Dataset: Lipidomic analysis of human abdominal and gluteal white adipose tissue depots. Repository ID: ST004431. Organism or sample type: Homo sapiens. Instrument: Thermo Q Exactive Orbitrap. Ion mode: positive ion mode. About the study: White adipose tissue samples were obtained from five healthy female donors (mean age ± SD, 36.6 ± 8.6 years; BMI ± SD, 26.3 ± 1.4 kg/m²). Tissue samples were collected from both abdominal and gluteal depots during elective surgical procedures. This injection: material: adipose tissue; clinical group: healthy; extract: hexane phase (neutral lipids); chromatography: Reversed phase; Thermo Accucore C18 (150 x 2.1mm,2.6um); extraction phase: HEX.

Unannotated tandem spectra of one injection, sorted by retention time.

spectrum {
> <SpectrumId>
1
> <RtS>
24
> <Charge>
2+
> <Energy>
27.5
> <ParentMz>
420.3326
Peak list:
66.277 (0.13); 69.071 (0.09); 80.948 (0.05); 83.086 (0.09);
89.060 (0.37); 90.977 (0.08); 93.070 (0.05); 95.086 (0.24);
96.963 (0.09); 107.071 (0.09); 107.086 (0.13); 109.102 (0.12);
121.101 (0.14); 133.086 (0.28); 135.117 (0.87); 149.118 (0.06);
149.133 (0.11); 151.097 (0.19); 153.128 (0.17); 164.921 (0.10);
171.138 (0.06); 177.113 (0.08); 180.895 (0.06); 191.180 (0.42);
195.123 (1.00); 209.190 (0.16); 249.899 (0.07); 294.878 (0.13)
}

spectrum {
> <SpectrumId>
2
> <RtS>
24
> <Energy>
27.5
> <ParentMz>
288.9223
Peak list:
90.977 (1.00); 220.935 (0.11)
}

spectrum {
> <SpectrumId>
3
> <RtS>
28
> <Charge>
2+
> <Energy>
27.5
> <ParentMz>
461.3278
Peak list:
69.775 (0.05); 83.086 (0.05); 87.045 (0.06); 88.306 (0.05);
89.003 (0.04); 89.060 (1.00); 96.962 (0.15); 96.966 (0.27);
107.071 (0.06); 107.086 (0.10); 114.469 (0.04); 121.102 (0.16);
133.086 (0.77); 135.117 (0.57); 149.117 (0.11); 149.133 (0.05);
177.113 (0.20); 191.180 (0.21); 239.150 (0.06); 283.176 (0.07);
322.871 (0.04); 327.201 (0.10); 364.068 (0.05); 427.066 (0.04);
489.039 (0.05); 580.423 (0.05); 608.215 (0.04); 833.344 (0.05)
}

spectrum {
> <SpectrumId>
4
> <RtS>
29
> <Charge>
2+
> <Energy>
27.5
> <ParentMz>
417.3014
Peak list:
66.335 (0.08); 66.338 (0.39); 66.339 (0.15); 80.949 (0.07);
82.945 (0.20); 89.060 (1.00); 90.977 (0.07); 96.965 (0.13);
101.139 (0.07); 107.086 (0.15); 121.102 (0.21); 133.086 (0.70);
135.117 (0.68); 149.118 (0.17); 164.921 (0.06); 177.113 (0.24);
191.180 (0.24); 220.935 (0.11); 225.615 (0.07); 239.150 (0.08);
283.175 (0.13); 327.202 (0.07); 357.148 (0.18); 446.553 (0.06);
509.034 (0.06); 681.194 (0.07); 758.462 (0.07); 783.686 (0.08)
}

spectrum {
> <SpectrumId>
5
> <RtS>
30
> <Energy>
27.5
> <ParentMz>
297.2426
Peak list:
57.071 (0.61); 67.055 (0.26); 69.071 (0.38); 71.086 (0.35);
81.070 (1.00); 83.086 (0.43); 85.065 (0.40); 89.060 (0.50);
93.071 (0.27); 95.086 (0.93); 96.965 (0.49); 97.102 (0.37);
98.920 (0.25); 103.039 (0.35); 107.086 (0.46); 109.102 (0.70);
116.053 (0.36); 121.102 (0.81); 123.117 (0.49); 133.101 (0.31);
135.117 (0.39); 166.916 (0.35); 169.123 (0.26); 232.929 (0.48);
261.222 (0.37); 279.232 (0.75); 292.986 (0.36); 297.241 (0.50)
}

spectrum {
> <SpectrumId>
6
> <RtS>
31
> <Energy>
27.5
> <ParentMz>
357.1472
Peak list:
90.977 (0.99); 96.963 (0.09); 96.966 (0.05); 109.101 (0.04);
220.935 (0.66); 244.902 (0.04); 280.992 (0.06); 288.922 (0.04);
357.147 (1.00)
}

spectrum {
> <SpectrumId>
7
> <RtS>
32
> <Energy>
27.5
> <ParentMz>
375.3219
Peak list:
90.977 (0.49); 96.964 (0.62); 101.993 (0.20); 107.967 (0.18);
129.018 (0.44); 164.921 (1.00); 185.082 (0.25); 192.802 (0.17);
195.972 (0.19); 222.879 (0.27); 306.852 (0.42)
}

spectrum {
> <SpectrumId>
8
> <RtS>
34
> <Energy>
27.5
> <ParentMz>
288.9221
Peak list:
90.977 (1.00); 220.935 (0.12)
}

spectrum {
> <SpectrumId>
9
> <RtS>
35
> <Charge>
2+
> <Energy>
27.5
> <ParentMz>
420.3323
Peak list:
65.910 (0.25); 69.071 (0.06); 80.949 (0.05); 83.086 (0.14);
89.060 (0.32); 90.977 (0.08); 93.070 (0.05); 95.086 (0.18);
96.962 (0.05); 96.966 (0.06); 107.071 (0.05); 107.086 (0.10);
109.102 (0.18); 121.101 (0.22); 133.086 (0.23); 135.117 (1.00);
149.133 (0.11); 151.097 (0.17); 153.127 (0.21); 164.921 (0.09);
171.138 (0.07); 177.112 (0.07); 180.895 (0.06); 191.180 (0.43);
195.123 (0.99); 209.190 (0.09); 284.850 (0.05); 294.879 (0.12)
}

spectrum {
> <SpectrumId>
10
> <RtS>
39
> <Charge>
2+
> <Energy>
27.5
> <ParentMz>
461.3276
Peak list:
83.086 (0.14); 87.045 (0.09); 89.060 (1.00); 93.070 (0.06);
96.963 (0.45); 107.071 (0.07); 107.086 (0.31); 109.101 (0.07);
121.102 (0.14); 133.086 (0.96); 135.117 (0.83); 149.117 (0.18);
153.146 (0.06); 164.921 (0.06); 177.113 (0.28); 191.180 (0.22);
195.123 (0.09); 223.310 (0.06); 228.705 (0.09); 239.149 (0.07);
283.175 (0.07); 327.202 (0.07); 391.872 (0.06); 392.251 (0.06);
469.830 (0.07); 503.997 (0.06); 654.425 (0.06); 793.193 (0.06)
}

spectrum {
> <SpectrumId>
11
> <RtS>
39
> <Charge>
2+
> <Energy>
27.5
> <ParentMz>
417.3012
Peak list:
66.191 (0.43); 69.070 (0.08); 80.948 (0.09); 82.946 (0.10);
83.086 (0.10); 87.081 (0.08); 89.060 (1.00); 92.183 (0.07);
95.086 (0.10); 96.963 (0.17); 96.966 (0.13); 107.071 (0.07);
107.086 (0.11); 121.101 (0.14); 133.086 (0.82); 135.117 (0.69);
164.921 (0.08); 168.200 (0.07); 177.112 (0.19); 191.180 (0.24);
220.935 (0.09); 239.149 (0.09); 283.176 (0.15); 327.202 (0.09);
357.148 (0.11); 511.850 (0.07); 640.122 (0.07); 701.969 (0.08)
}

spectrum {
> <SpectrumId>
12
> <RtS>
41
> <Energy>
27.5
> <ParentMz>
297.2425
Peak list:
57.071 (0.53); 67.055 (0.25); 69.071 (0.31); 71.086 (0.42);
81.070 (0.80); 83.086 (0.43); 89.060 (0.28); 93.070 (0.53);
95.086 (1.00); 96.965 (0.54); 98.919 (0.31); 103.040 (0.23);
107.086 (0.35); 109.102 (0.70); 116.053 (0.28); 121.102 (0.50);
123.081 (0.25); 123.117 (0.29); 135.117 (0.55); 137.133 (0.27);
147.117 (0.28); 164.921 (0.28); 221.191 (0.21); 243.211 (0.25);
250.939 (0.28); 261.222 (0.39); 279.232 (0.92); 297.240 (0.69)
}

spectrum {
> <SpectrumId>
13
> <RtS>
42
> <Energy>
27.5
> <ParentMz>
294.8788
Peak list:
59.050 (0.05); 83.086 (0.04); 90.977 (0.09); 96.922 (0.13);
96.965 (0.05); 164.921 (1.00); 226.891 (0.05); 244.901 (0.08);
277.216 (0.04); 286.949 (0.08)
}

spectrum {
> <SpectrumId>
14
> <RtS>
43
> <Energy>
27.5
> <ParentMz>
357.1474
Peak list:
89.060 (0.04); 90.977 (0.85); 95.086 (0.04); 96.922 (0.04);
96.963 (0.13); 111.986 (0.04); 119.975 (0.04); 164.921 (0.05);
220.935 (0.75); 306.288 (0.04); 354.378 (0.04); 357.147 (1.00)
}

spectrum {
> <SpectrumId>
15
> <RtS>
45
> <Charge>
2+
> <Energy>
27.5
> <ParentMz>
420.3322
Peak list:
80.949 (0.25); 83.086 (0.12); 89.060 (0.31); 90.977 (0.27);
93.070 (0.05); 95.086 (0.19); 96.964 (0.23); 107.071 (0.04);
107.086 (0.13); 109.102 (0.16); 121.101 (0.16); 125.096 (0.04);
133.086 (0.25); 135.117 (0.77); 149.117 (0.04); 149.133 (0.07);
151.097 (0.19); 153.128 (0.16); 158.964 (0.15); 164.921 (0.08);
171.138 (0.06); 177.113 (0.05); 191.180 (0.38); 195.123 (1.00);
209.190 (0.08); 216.923 (0.29); 226.952 (0.14); 294.879 (0.09)
}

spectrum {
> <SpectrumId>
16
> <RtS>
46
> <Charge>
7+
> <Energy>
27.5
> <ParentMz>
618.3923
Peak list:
341.757 (0.37); 369.952 (0.38); 383.205 (0.59); 384.207 (0.54);
401.218 (1.00); 601.321 (0.55); 762.909 (0.42); 806.014 (0.53);
1076.468 (0.43); 1271.204 (0.44); 1410.141 (0.42); 1525.196 (0.46);
1591.723 (0.43); 1903.901 (0.54); 2500.618 (0.50); 2920.466 (0.54);
4325.312 (0.60)
}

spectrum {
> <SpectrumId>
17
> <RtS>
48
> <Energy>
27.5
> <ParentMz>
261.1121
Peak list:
217.105 (0.07); 243.101 (0.20); 261.112 (1.00)
}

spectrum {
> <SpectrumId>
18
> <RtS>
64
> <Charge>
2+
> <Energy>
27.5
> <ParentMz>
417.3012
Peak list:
66.338 (0.13); 66.340 (0.44); 69.071 (0.10); 80.948 (0.23);
82.946 (0.25); 83.086 (0.13); 89.060 (1.00); 96.965 (0.24);
107.086 (0.09); 119.086 (0.24); 121.102 (0.10); 133.086 (0.87);
135.117 (0.88); 149.117 (0.10); 149.132 (0.13); 151.097 (0.14);
177.113 (0.22); 191.179 (0.15); 239.149 (0.16); 283.176 (0.25);
284.766 (0.08); 320.289 (0.09); 327.202 (0.14); 357.148 (0.83);
359.144 (0.13); 409.623 (0.09); 658.847 (0.10); 757.978 (0.10)
}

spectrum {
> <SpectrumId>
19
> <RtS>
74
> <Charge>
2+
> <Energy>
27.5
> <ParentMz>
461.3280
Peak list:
65.798 (0.07); 65.800 (0.39); 80.949 (0.15); 82.946 (0.07);
83.086 (0.11); 87.045 (0.09); 89.060 (0.94); 93.070 (0.09);
96.963 (0.19); 107.071 (0.07); 107.086 (0.15); 119.086 (0.14);
121.102 (0.24); 133.086 (1.00); 135.117 (0.65); 136.121 (0.06);
149.117 (0.15); 149.133 (0.08); 164.921 (0.08); 177.112 (0.28);
191.180 (0.18); 195.123 (0.07); 239.148 (0.06); 283.176 (0.05);
327.202 (0.09); 415.254 (0.06); 576.003 (0.05); 591.923 (0.05)
}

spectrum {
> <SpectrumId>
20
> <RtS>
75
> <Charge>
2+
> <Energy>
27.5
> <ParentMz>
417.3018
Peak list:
66.084 (0.44); 66.086 (0.19); 69.071 (0.10); 80.948 (0.53);
82.945 (0.29); 89.060 (1.00); 90.977 (0.09); 96.922 (0.14);
96.963 (0.15); 96.966 (0.17); 107.071 (0.15); 107.086 (0.17);
107.967 (0.12); 109.102 (0.09); 116.689 (0.09); 119.086 (0.11);
121.102 (0.27); 133.086 (0.92); 135.117 (0.69); 149.117 (0.13);
177.113 (0.19); 191.180 (0.23); 239.149 (0.17); 283.175 (0.22);
324.733 (0.09); 392.838 (0.10); 520.245 (0.09); 660.686 (0.10)
}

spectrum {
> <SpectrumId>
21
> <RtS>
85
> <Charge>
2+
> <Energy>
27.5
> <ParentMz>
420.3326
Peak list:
60.082 (0.06); 66.339 (0.20); 80.948 (0.11); 82.946 (0.07);
83.086 (0.17); 89.060 (0.30); 90.977 (0.06); 95.086 (0.20);
96.922 (0.05); 96.965 (0.08); 107.086 (0.09); 109.102 (0.16);
121.102 (0.17); 133.086 (0.27); 135.117 (0.68); 149.133 (0.08);
151.097 (0.11); 153.128 (0.17); 164.921 (0.09); 177.112 (0.08);
180.895 (0.05); 191.180 (0.38); 195.123 (1.00); 209.190 (0.09);
219.175 (0.07); 249.897 (0.06); 294.878 (0.11); 318.846 (0.09)
}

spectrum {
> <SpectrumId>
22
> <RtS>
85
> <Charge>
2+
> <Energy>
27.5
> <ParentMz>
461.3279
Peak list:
66.336 (0.24); 75.152 (0.06); 80.948 (0.12); 82.946 (0.06);
87.045 (0.07); 89.060 (0.89); 96.964 (0.15); 104.865 (0.06);
107.071 (0.12); 107.086 (0.17); 107.967 (0.09); 119.086 (0.13);
121.102 (0.24); 133.086 (1.00); 135.117 (0.76); 136.361 (0.05);
149.117 (0.16); 149.132 (0.06); 164.921 (0.06); 177.112 (0.27);
178.214 (0.05); 191.180 (0.25); 195.123 (0.06); 239.149 (0.06);
243.882 (0.05); 265.166 (0.05); 558.255 (0.05); 803.591 (0.06)
}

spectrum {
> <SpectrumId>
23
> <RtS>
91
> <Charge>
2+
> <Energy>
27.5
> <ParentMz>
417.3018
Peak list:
62.647 (0.07); 65.747 (0.51); 65.749 (0.29); 80.949 (0.37);
82.946 (0.22); 83.086 (0.14); 89.060 (0.98); 90.977 (0.12);
96.922 (0.08); 96.963 (0.35); 107.086 (0.30); 121.101 (0.17);
133.086 (1.00); 135.117 (0.82); 141.114 (0.08); 149.118 (0.14);
149.133 (0.11); 164.921 (0.13); 177.113 (0.13); 191.180 (0.22);
191.418 (0.08); 198.361 (0.07); 220.935 (0.10); 239.149 (0.15);
283.175 (0.15); 340.853 (0.07); 388.110 (0.08); 624.224 (0.08)
}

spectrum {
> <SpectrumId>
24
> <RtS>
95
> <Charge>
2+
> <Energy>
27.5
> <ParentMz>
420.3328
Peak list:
80.948 (0.08); 81.071 (0.05); 83.086 (0.19); 89.060 (0.36);
90.977 (0.05); 93.070 (0.06); 95.086 (0.25); 96.963 (0.15);
107.071 (0.05); 107.086 (0.14); 109.102 (0.13); 121.102 (0.13);
125.096 (0.07); 133.086 (0.26); 135.117 (0.90); 149.133 (0.14);
151.097 (0.17); 153.128 (0.18); 164.921 (0.11); 171.138 (0.06);
177.112 (0.07); 191.180 (0.47); 195.123 (1.00); 209.190 (0.11);
249.898 (0.08); 284.850 (0.07); 294.879 (0.15); 360.892 (0.06)
}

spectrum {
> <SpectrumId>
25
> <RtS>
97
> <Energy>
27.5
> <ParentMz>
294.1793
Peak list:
57.071 (0.30); 161.096 (0.37); 164.921 (0.05); 165.055 (0.12);
175.112 (0.10); 179.107 (0.04); 203.107 (0.52); 221.117 (1.00);
263.164 (0.04); 281.175 (0.23); 294.179 (0.12)
}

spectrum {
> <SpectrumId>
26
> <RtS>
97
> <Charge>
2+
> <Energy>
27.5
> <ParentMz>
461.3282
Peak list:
66.216 (0.39); 80.221 (0.06); 80.948 (0.10); 83.086 (0.11);
87.045 (0.08); 89.060 (1.00); 96.963 (0.10); 96.966 (0.11);
107.071 (0.06); 107.086 (0.23); 109.717 (0.06); 119.086 (0.08);
121.102 (0.18); 130.464 (0.06); 131.711 (0.06); 133.086 (0.90);
134.089 (0.08); 135.117 (0.90); 149.118 (0.15); 149.133 (0.08);
177.113 (0.20); 191.180 (0.21); 239.149 (0.09); 283.175 (0.06);
327.201 (0.09); 840.574 (0.07); 850.944 (0.06); 902.092 (0.06)
}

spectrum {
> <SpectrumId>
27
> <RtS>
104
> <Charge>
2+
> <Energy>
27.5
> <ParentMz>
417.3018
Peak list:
66.458 (0.43); 80.949 (0.16); 82.946 (0.13); 83.086 (0.12);
89.060 (1.00); 90.977 (0.16); 96.962 (0.14); 96.965 (0.14);
107.086 (0.15); 108.367 (0.07); 109.102 (0.09); 121.101 (0.16);
133.086 (0.91); 135.117 (0.71); 136.220 (0.07); 149.117 (0.12);
152.341 (0.07); 164.921 (0.10); 177.113 (0.15); 181.621 (0.07);
191.180 (0.27); 239.149 (0.23); 283.176 (0.18); 327.202 (0.16);
357.148 (0.18); 362.819 (0.07); 371.228 (0.11); 758.001 (0.08)
}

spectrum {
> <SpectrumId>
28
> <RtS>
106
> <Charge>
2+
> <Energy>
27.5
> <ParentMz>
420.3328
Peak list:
66.109 (0.18); 69.071 (0.07); 80.949 (0.10); 83.086 (0.17);
89.060 (0.34); 95.086 (0.26); 96.965 (0.10); 97.065 (0.06);
107.071 (0.11); 107.086 (0.15); 109.102 (0.15); 121.101 (0.24);
133.086 (0.28); 135.117 (1.00); 149.133 (0.12); 151.097 (0.19);
153.127 (0.15); 164.921 (0.09); 171.138 (0.07); 191.180 (0.43);
195.123 (0.99); 202.217 (0.07); 209.190 (0.11); 219.175 (0.13);
284.850 (0.06); 294.879 (0.12); 318.846 (0.08); 360.892 (0.06)
}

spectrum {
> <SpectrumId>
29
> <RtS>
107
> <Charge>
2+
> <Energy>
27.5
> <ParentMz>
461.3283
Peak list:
65.656 (0.69); 80.949 (0.16); 83.086 (0.10); 87.045 (0.07);
89.060 (0.98); 96.963 (0.29); 107.071 (0.09); 107.086 (0.21);
109.101 (0.10); 119.086 (0.08); 121.101 (0.29); 133.086 (1.00);
135.117 (1.00); 136.120 (0.07); 149.117 (0.23); 149.132 (0.13);
164.921 (0.09); 177.112 (0.35); 191.180 (0.25); 212.190 (0.06);
239.149 (0.07); 283.175 (0.10); 327.201 (0.09); 492.326 (0.07);
579.744 (0.07); 758.623 (0.07); 759.249 (0.08); 772.212 (0.06)
}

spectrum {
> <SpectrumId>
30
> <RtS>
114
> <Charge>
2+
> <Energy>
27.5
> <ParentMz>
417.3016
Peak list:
80.949 (0.19); 82.945 (0.16); 83.086 (0.14); 89.060 (0.92);
90.977 (0.16); 96.962 (0.12); 96.965 (0.46); 107.071 (0.15);
107.086 (0.13); 109.101 (0.08); 121.101 (0.12); 133.086 (1.00);
135.117 (0.97); 136.121 (0.08); 149.118 (0.09); 164.921 (0.14);
177.112 (0.19); 191.180 (0.19); 195.123 (0.08); 215.535 (0.07);
220.935 (0.07); 239.148 (0.18); 283.177 (0.13); 293.846 (0.08);
327.202 (0.11); 357.148 (0.33); 427.339 (0.08); 441.807 (0.07)
}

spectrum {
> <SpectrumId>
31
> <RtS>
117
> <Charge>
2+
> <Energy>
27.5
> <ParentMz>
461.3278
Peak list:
66.110 (0.25); 66.112 (0.07); 69.071 (0.05); 80.948 (0.10);
83.086 (0.07); 88.212 (0.04); 89.060 (1.00); 96.965 (0.13);
107.071 (0.07); 107.086 (0.15); 107.967 (0.06); 109.102 (0.05);
119.086 (0.07); 121.102 (0.18); 133.086 (0.79); 135.117 (0.65);
136.120 (0.09); 149.117 (0.15); 177.112 (0.19); 191.180 (0.17);
195.123 (0.06); 239.149 (0.06); 277.678 (0.04); 283.176 (0.09);
343.134 (0.05); 466.644 (0.05); 549.533 (0.05); 735.371 (0.05)
}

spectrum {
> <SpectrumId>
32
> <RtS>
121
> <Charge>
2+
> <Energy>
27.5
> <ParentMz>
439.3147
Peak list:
65.864 (0.41); 71.086 (0.08); 80.948 (0.12); 81.070 (0.06);
82.945 (0.05); 83.086 (0.05); 89.060 (0.96); 93.070 (0.07);
95.086 (0.06); 96.965 (0.18); 107.071 (0.10); 133.086 (1.00);
134.090 (0.08); 135.117 (0.56); 136.120 (0.05); 149.118 (0.18);
149.133 (0.08); 177.112 (0.19); 191.180 (0.14); 195.123 (0.05);
239.149 (0.19); 240.153 (0.08); 286.846 (0.08); 294.880 (0.08);
327.202 (0.11); 371.163 (0.15); 609.606 (0.05); 625.637 (0.05)
}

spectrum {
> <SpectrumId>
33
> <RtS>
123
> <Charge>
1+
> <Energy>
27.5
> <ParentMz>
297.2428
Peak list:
57.071 (0.73); 67.055 (0.48); 81.071 (1.00); 82.946 (0.41);
83.086 (0.38); 89.060 (0.47); 93.071 (0.34); 95.086 (0.85);
96.962 (0.34); 96.965 (0.70); 98.919 (0.42); 103.039 (0.30);
107.086 (0.34); 109.102 (0.74); 121.102 (0.71); 123.117 (0.47);
135.117 (0.60); 137.096 (0.32); 137.133 (0.27); 147.117 (0.28);
149.096 (0.29); 164.921 (0.29); 166.917 (0.25); 180.895 (0.43);
261.222 (0.33); 279.232 (0.84); 283.030 (0.27); 297.241 (0.56)
}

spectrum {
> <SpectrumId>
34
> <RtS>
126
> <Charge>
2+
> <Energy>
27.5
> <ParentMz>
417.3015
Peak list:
67.326 (0.06); 80.949 (0.14); 82.946 (0.20); 83.086 (0.10);
89.060 (1.00); 90.977 (0.08); 96.962 (0.12); 96.966 (0.24);
97.101 (0.06); 107.086 (0.16); 121.102 (0.10); 133.086 (0.81);
135.117 (0.72); 136.120 (0.06); 149.118 (0.11); 149.133 (0.16);
164.921 (0.15); 177.113 (0.26); 191.180 (0.22); 220.934 (0.12);
239.150 (0.15); 283.175 (0.10); 288.922 (0.07); 327.201 (0.09);
357.147 (0.26); 371.227 (0.10); 436.015 (0.06); 594.820 (0.06)
}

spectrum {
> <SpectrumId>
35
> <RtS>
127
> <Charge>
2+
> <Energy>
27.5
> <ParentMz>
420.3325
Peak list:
60.082 (0.06); 66.343 (0.13); 69.071 (0.07); 80.949 (0.09);
83.086 (0.14); 89.060 (0.30); 95.086 (0.28); 96.965 (0.08);
107.071 (0.07); 107.086 (0.16); 109.102 (0.18); 121.101 (0.20);
133.086 (0.25); 135.117 (1.00); 149.133 (0.11); 151.097 (0.19);
153.128 (0.20); 164.920 (0.11); 171.138 (0.06); 177.112 (0.07);
191.180 (0.50); 195.123 (0.96); 209.191 (0.11); 249.898 (0.06);
284.850 (0.09); 294.879 (0.10); 318.846 (0.06); 360.894 (0.05)
}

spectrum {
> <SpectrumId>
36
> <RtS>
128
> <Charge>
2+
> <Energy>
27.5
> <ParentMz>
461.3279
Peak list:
71.086 (0.05); 80.949 (0.05); 83.086 (0.07); 87.045 (0.07);
89.060 (1.00); 93.070 (0.08); 95.086 (0.06); 96.964 (0.42);
107.071 (0.11); 107.086 (0.16); 107.967 (0.05); 109.102 (0.05);
119.086 (0.15); 119.413 (0.05); 121.102 (0.13); 133.086 (0.78);
134.089 (0.05); 135.117 (0.73); 149.117 (0.17); 149.133 (0.07);
177.112 (0.21); 191.180 (0.25); 195.123 (0.08); 228.712 (0.06);
239.149 (0.08); 283.175 (0.07); 327.202 (0.07); 824.311 (0.05)
}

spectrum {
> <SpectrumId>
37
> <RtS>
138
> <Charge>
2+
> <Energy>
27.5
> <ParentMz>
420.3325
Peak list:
59.050 (0.05); 69.071 (0.04); 80.948 (0.06); 83.086 (0.13);
89.060 (0.33); 90.977 (0.05); 93.070 (0.05); 95.086 (0.22);
96.963 (0.19); 107.071 (0.09); 107.086 (0.13); 109.102 (0.15);
121.102 (0.17); 125.096 (0.06); 133.086 (0.29); 135.117 (0.97);
149.133 (0.10); 151.097 (0.16); 153.128 (0.23); 164.921 (0.12);
171.138 (0.07); 177.112 (0.07); 191.180 (0.44); 195.123 (1.00);
209.190 (0.09); 249.898 (0.06); 284.851 (0.05); 294.879 (0.13)
}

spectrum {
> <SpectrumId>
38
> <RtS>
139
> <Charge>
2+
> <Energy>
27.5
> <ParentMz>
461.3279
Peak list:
66.459 (0.21); 66.461 (0.08); 72.177 (0.05); 83.086 (0.10);
89.060 (1.00); 93.070 (0.07); 96.963 (0.08); 96.966 (0.05);
107.071 (0.08); 107.086 (0.13); 119.086 (0.12); 121.102 (0.17);
121.123 (0.07); 133.086 (0.94); 135.117 (0.87); 149.117 (0.18);
164.921 (0.07); 177.112 (0.24); 191.180 (0.22); 195.123 (0.09);
239.149 (0.10); 314.276 (0.05); 327.202 (0.08); 371.227 (0.06);
373.787 (0.05); 607.740 (0.05); 646.615 (0.05); 904.224 (0.05)
}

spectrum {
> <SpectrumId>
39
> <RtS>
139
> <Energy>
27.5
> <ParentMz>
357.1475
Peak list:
80.098 (0.02); 80.949 (0.03); 85.910 (0.02); 90.977 (0.42);
95.086 (0.02); 96.965 (0.07); 121.152 (0.02); 129.055 (0.02);
164.921 (0.05); 220.935 (0.30); 225.926 (0.02); 244.904 (0.02);
280.992 (0.03); 357.147 (1.00)
}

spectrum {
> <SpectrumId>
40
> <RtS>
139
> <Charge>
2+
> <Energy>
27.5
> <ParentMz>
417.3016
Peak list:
65.732 (0.59); 69.071 (0.12); 80.949 (0.21); 82.946 (0.15);
83.086 (0.13); 89.060 (1.00); 90.977 (0.08); 96.922 (0.07);
96.965 (0.20); 107.071 (0.07); 107.086 (0.19); 121.098 (0.06);
121.101 (0.28); 133.086 (0.86); 135.117 (0.82); 136.120 (0.11);
149.118 (0.14); 164.921 (0.13); 177.112 (0.22); 191.180 (0.21);
220.935 (0.10); 239.149 (0.16); 283.176 (0.18); 327.202 (0.18);
357.147 (0.27); 371.227 (0.11); 640.374 (0.07); 701.764 (0.07)
}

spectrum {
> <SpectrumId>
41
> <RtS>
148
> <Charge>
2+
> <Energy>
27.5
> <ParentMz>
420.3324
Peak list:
80.948 (0.09); 83.086 (0.17); 89.060 (0.31); 90.977 (0.07);
95.086 (0.25); 96.962 (0.09); 96.966 (0.11); 107.071 (0.05);
107.086 (0.16); 109.102 (0.19); 121.101 (0.19); 125.096 (0.06);
133.086 (0.33); 135.117 (1.00); 149.133 (0.13); 151.097 (0.19);
151.148 (0.05); 153.128 (0.19); 164.921 (0.10); 171.138 (0.10);
177.112 (0.08); 191.180 (0.41); 195.123 (0.98); 209.191 (0.11);
249.898 (0.08); 253.216 (0.05); 284.850 (0.06); 294.879 (0.14)
}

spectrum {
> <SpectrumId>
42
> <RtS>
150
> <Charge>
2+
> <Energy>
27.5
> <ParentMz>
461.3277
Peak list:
66.343 (0.25); 83.086 (0.14); 89.060 (1.00); 90.064 (0.05);
95.205 (0.05); 96.962 (0.10); 96.966 (0.10); 99.203 (0.05);
107.071 (0.11); 107.086 (0.16); 109.102 (0.06); 119.086 (0.08);
121.102 (0.19); 133.086 (0.82); 135.117 (0.75); 149.118 (0.14);
149.133 (0.11); 154.995 (0.05); 164.921 (0.05); 177.112 (0.22);
191.180 (0.16); 239.150 (0.10); 259.089 (0.05); 283.176 (0.12);
325.663 (0.05); 327.201 (0.09); 456.975 (0.05); 679.068 (0.05)
}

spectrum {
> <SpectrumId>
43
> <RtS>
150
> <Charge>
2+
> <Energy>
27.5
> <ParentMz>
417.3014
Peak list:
66.341 (0.11); 66.343 (0.37); 66.348 (0.09); 66.349 (0.09);
80.948 (0.25); 82.946 (0.12); 83.086 (0.12); 87.045 (0.07);
89.060 (0.95); 90.977 (0.12); 96.963 (0.14); 107.086 (0.12);
121.101 (0.19); 133.086 (1.00); 135.117 (0.77); 136.120 (0.08);
149.118 (0.16); 166.095 (0.07); 177.112 (0.25); 191.179 (0.29);
220.935 (0.07); 239.149 (0.18); 283.176 (0.16); 327.202 (0.11);
357.147 (0.38); 359.143 (0.09); 503.734 (0.07); 528.477 (0.07)
}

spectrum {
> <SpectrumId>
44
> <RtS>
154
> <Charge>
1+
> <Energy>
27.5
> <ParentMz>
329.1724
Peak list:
80.948 (0.12); 84.081 (0.32); 96.964 (0.11); 98.985 (1.00);
107.967 (0.11); 129.018 (0.16); 130.087 (0.05); 159.042 (0.19);
164.921 (0.15); 174.992 (0.08); 176.989 (0.05); 329.173 (0.64)
}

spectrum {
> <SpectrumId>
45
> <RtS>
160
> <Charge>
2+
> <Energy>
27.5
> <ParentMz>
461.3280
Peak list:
71.086 (0.07); 80.948 (0.06); 82.945 (0.05); 83.086 (0.07);
87.045 (0.10); 89.060 (1.00); 93.070 (0.05); 95.086 (0.08);
96.962 (0.18); 96.966 (0.24); 107.086 (0.13); 119.086 (0.05);
121.101 (0.12); 133.086 (0.83); 135.117 (0.84); 136.120 (0.08);
149.118 (0.16); 149.133 (0.13); 151.097 (0.05); 177.112 (0.22);
191.180 (0.23); 195.123 (0.09); 228.695 (0.06); 228.705 (0.07);
239.150 (0.10); 283.175 (0.09); 322.383 (0.05); 360.345 (0.05)
}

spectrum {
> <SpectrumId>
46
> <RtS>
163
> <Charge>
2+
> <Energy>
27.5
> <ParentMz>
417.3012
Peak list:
69.071 (0.07); 80.948 (0.11); 82.945 (0.15); 83.086 (0.13);
87.081 (0.08); 89.060 (1.00); 90.977 (0.12); 93.070 (0.07);
96.922 (0.07); 96.962 (0.25); 96.966 (0.22); 107.086 (0.13);
109.102 (0.08); 121.102 (0.14); 133.086 (0.72); 135.117 (0.77);
149.117 (0.10); 149.133 (0.08); 151.097 (0.08); 177.112 (0.13);
191.180 (0.18); 195.123 (0.08); 228.426 (0.07); 239.149 (0.17);
240.152 (0.07); 283.175 (0.15); 327.201 (0.15); 357.148 (0.28)
}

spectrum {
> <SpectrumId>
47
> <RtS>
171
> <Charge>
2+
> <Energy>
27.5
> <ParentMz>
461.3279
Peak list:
66.343 (0.18); 66.345 (0.19); 66.347 (0.06); 83.086 (0.07);
87.045 (0.08); 89.060 (0.99); 93.071 (0.07); 96.963 (0.11);
96.966 (0.09); 107.071 (0.09); 107.086 (0.11); 119.086 (0.07);
121.102 (0.14); 133.086 (1.00); 135.117 (0.73); 149.118 (0.14);
149.133 (0.07); 162.977 (0.05); 177.112 (0.33); 191.180 (0.19);
195.123 (0.12); 221.139 (0.07); 239.149 (0.13); 246.434 (0.05);
283.175 (0.08); 371.228 (0.06); 415.255 (0.06); 894.915 (0.06)
}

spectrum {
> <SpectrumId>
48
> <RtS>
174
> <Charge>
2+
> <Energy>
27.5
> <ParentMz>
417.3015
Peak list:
65.611 (0.74); 80.949 (0.14); 82.946 (0.14); 83.086 (0.09);
89.060 (0.93); 90.977 (0.09); 93.070 (0.08); 95.086 (0.07);
95.203 (0.06); 96.965 (0.25); 99.790 (0.06); 107.086 (0.13);
119.086 (0.10); 121.102 (0.17); 133.086 (1.00); 135.117 (0.80);
149.118 (0.18); 149.133 (0.06); 164.921 (0.07); 177.113 (0.20);
191.180 (0.25); 198.434 (0.06); 202.544 (0.06); 220.935 (0.08);
239.150 (0.17); 283.176 (0.17); 357.147 (0.34); 364.627 (0.07)
}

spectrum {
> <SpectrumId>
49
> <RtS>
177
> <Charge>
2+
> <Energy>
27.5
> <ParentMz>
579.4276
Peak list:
81.071 (0.13); 83.086 (0.14); 85.102 (0.18); 87.045 (0.17);
89.060 (0.98); 95.086 (0.19); 96.964 (0.42); 97.102 (0.17);
109.102 (0.17); 115.369 (0.09); 117.091 (0.11); 126.495 (0.10);
133.086 (1.00); 135.117 (0.12); 149.117 (0.14); 177.112 (0.40);
221.138 (0.12); 250.567 (0.10); 307.363 (0.10); 357.147 (0.19);
358.151 (0.16); 368.823 (0.14); 385.179 (0.13); 495.914 (0.10);
588.406 (0.12); 772.753 (0.10); 1062.618 (0.14); 1077.113 (0.15)
}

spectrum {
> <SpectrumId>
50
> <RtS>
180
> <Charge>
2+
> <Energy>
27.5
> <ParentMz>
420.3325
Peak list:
66.343 (0.08); 66.345 (0.12); 69.071 (0.07); 80.948 (0.07);
83.086 (0.19); 89.060 (0.34); 90.977 (0.07); 93.071 (0.06);
95.086 (0.28); 107.071 (0.10); 107.086 (0.15); 109.102 (0.17);
121.102 (0.18); 133.086 (0.23); 135.117 (1.00); 149.117 (0.06);
149.133 (0.15); 151.097 (0.19); 153.127 (0.22); 164.921 (0.17);
171.138 (0.16); 177.112 (0.09); 191.180 (0.51); 195.123 (0.99);
209.190 (0.14); 249.898 (0.09); 284.850 (0.08); 294.878 (0.13)
}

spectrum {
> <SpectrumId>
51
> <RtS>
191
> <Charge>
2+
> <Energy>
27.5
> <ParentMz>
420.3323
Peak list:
66.345 (0.10); 80.948 (0.07); 83.086 (0.17); 89.060 (0.33);
90.977 (0.09); 95.086 (0.25); 97.065 (0.07); 97.102 (0.06);
107.071 (0.07); 107.086 (0.17); 109.102 (0.19); 121.102 (0.19);
125.097 (0.07); 133.086 (0.29); 135.117 (0.98); 149.133 (0.10);
151.097 (0.20); 153.128 (0.19); 164.921 (0.09); 171.138 (0.14);
177.112 (0.07); 191.180 (0.41); 195.123 (1.00); 216.923 (0.06);
249.898 (0.09); 284.850 (0.06); 294.879 (0.10); 318.846 (0.07)
}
